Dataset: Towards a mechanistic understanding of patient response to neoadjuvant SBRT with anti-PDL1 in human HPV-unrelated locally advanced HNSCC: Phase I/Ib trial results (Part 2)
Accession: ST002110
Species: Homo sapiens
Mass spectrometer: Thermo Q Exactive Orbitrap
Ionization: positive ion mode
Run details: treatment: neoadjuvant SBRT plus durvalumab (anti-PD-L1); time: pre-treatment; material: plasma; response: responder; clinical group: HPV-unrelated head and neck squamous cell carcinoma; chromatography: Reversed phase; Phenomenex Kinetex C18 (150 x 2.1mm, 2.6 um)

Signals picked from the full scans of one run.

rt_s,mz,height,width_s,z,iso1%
62,85.028,3.5e4,9,-,-
62,318.087,2.4e4,6,-,-
62,94.547,1.9e4,2,-,-
62,151.941,3.1e4,5,-,-
62,139.112,2.5e4,8,-,-
62,88.023,2.4e4,2,-,-
62,111.968,2.1e4,3,-,-
63,130.123,3.5e4,17,-,-
63,187.000,2.1e4,2,-,-
63,129.055,3.7e4,53,-,-
63,291.951,2.9e4,3,-,-
63,358.020,2.7e4,2,-,-
64,226.083,7.4e4,7,-,-
64,154.050,4.6e4,3,-,-
64,85.078,3.4e4,21,-,-
64,331.915,2.3e4,4,-,-
64,143.118,1.0e5,22,-,-
64,368.995,3.4e4,2,-,-
64,109.022,3.2e4,2,-,-
64,227.200,2.1e4,4,-,-
64,153.066,1.4e5,11,-,-
64,255.232,5.0e4,52,-,-
64,139.087,4.2e4,21,-,-
64,73.065,4.0e4,53,-,-
64,149.988,3.3e4,35,-,-
64,250.057,2.0e4,2,-,-
65,83.085,3.3e4,23,-,-
65,198.052,3.2e4,6,-,-
65,161.128,3.1e4,9,-,-
65,142.097,2.9e4,3,-,-
65,193.965,2.0e4,2,-,-
65,181.026,1.0e5,10,-,-
65,142.984,2.4e4,6,-,-
65,241.216,2.4e4,3,-,-
65,85.028,2.3e4,2,-,-
66,116.524,2.6e4,3,-,-
66,219.142,3.7e4,6,-,-
66,88.023,2.3e4,2,-,-
67,146.081,4.2e4,25,-,-
67,428.036,2.6e4,5,-,-
